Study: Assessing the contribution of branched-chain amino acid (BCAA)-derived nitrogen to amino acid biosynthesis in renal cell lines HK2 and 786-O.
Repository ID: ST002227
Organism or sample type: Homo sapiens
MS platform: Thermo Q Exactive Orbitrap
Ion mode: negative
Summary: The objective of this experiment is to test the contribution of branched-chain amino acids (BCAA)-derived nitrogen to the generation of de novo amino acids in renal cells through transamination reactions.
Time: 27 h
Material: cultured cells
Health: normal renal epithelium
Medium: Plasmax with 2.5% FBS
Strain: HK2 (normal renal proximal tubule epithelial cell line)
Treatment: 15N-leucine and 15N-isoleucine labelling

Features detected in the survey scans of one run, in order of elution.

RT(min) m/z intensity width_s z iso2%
2.64 146.028 4.9e5 5 - -
2.64 240.103 4.4e5 5 - -
2.64 194.048 3.8e5 5 - -
2.64 82.070 1.9e5 5 - -
2.64 132.867 1.4e5 40 - -
2.64 165.071 1.4e5 6 - -
2.64 143.034 7.6e4 16 - -
2.64 126.952 6.3e4 10 - -
2.66 162.022 5.5e5 9 - -
2.66 192.033 2.7e5 6 - -
2.66 435.024 2.6e5 6 - -
2.66 311.028 2.3e5 6 - -
2.66 191.082 1.7e5 5 - -
2.66 356.040 8.8e4 4 - -
2.66 207.086 8.8e4 4 - -
2.66 280.980 8.2e4 5 - -
2.68 268.059 7.6e5 10 - -
2.68 87.008 5.8e5 5 1 -
2.68 351.020 1.1e5 5 - -
2.68 137.035 1.1e5 16 - -
2.68 156.066 1.0e5 65 - -
2.68 456.984 6.4e4 5 - -
2.70 454.316 2.2e5 13 - -
2.70 416.992 1.1e5 6 - -
2.70 198.864 8.5e4 21 - -
2.70 143.915 7.0e4 13 - -
2.73 116.928 5.4e5 13 - -
2.73 223.133 8.5e4 221 - -
2.73 120.045 5.9e4 22 - -
2.75 105.936 7.1e5 167 - -
2.75 107.934 3.5e5 93 - -
2.75 76.970 1.9e5 10 - -
2.75 170.082 8.7e4 81 - -
2.77 88.040 1.3e5 10 - -
2.79 219.184 7.8e4 54 - -
2.81 87.008 9.0e5 14 - -
2.81 219.100 9.3e4 16 - -
2.83 426.285 3.2e5 22 1 -
2.83 125.900 2.3e5 10 - -
2.83 303.080 2.0e5 16 - -
2.83 300.027 2.0e5 14 - -
2.83 321.080 5.9e4 13 - -
2.86 189.033 4.5e5 17 - -
2.88 281.098 7.7e5 13 1 -
2.88 437.213 5.8e5 10 1 5
2.88 392.068 4.8e5 16 1 6
2.88 132.012 2.3e5 17 - -
2.88 146.082 1.8e5 16 - -
2.88 322.076 1.8e5 16 1 -
2.88 88.040 1.7e5 17 - -
2.88 262.066 1.4e5 16 - -
2.88 207.829 1.0e5 63 - -
2.88 155.046 1.0e5 16 - -
2.88 318.028 6.2e4 16 - -
2.88 292.139 6.0e4 10 - -
2.90 103.999 4.5e5 9 - -
2.90 240.085 3.9e5 16 1 -
2.90 298.029 1.8e5 14 - -
2.90 368.031 8.1e4 17 - -
2.90 346.048 8.1e4 17 - -
2.92 470.044 6.0e4 13 - -
2.92 230.139 6.0e4 9 - -
2.94 130.050 4.8e5 20 1 -
2.94 110.975 1.9e5 16 - -
2.96 128.035 2.9e5 12 - -
2.96 94.993 6.6e4 9 - -
2.99 144.030 7.8e4 25 - -
3.01 80.917 1.6e5 32 - -
3.03 166.017 3.9e5 9 - -
3.03 125.900 2.3e5 16 - -
3.05 116.928 4.7e5 26 - -
3.05 243.080 3.8e5 17 1 -
3.05 82.954 2.7e5 9 - -
3.05 76.970 2.0e5 18 - -
3.05 148.007 6.8e4 17 - -
3.07 160.061 6.7e5 8 - -
3.07 103.999 4.9e5 33 - -
3.07 190.071 2.2e5 18 1 -
3.07 116.035 2.2e5 13 - -
3.09 146.965 5.2e5 30 - -
3.09 84.009 3.3e5 26 - -
3.09 216.087 1.3e5 19 - -
3.11 134.047 2.3e5 23 - -
3.11 184.967 1.8e5 193 - -
3.11 84.951 1.1e5 17 - -
3.11 256.919 5.8e4 17 - -
3.14 334.895 2.3e5 42 - -
3.14 167.057 9.9e4 203 - -
3.14 206.949 9.6e4 189 - -
3.14 94.993 7.6e4 22 - -
3.16 197.031 6.1e5 40 1 -
3.16 82.954 3.4e5 8 - -
3.16 167.931 1.7e5 15 - -
3.16 169.928 5.9e4 14 - -
3.18 116.035 3.3e5 6 - -
3.18 312.913 9.1e4 88 - -
3.18 156.943 8.8e4 192 - -
3.18 245.038 6.5e4 15 - -
3.20 162.959 3.1e5 189 - -
3.20 76.970 2.0e5 8 - -
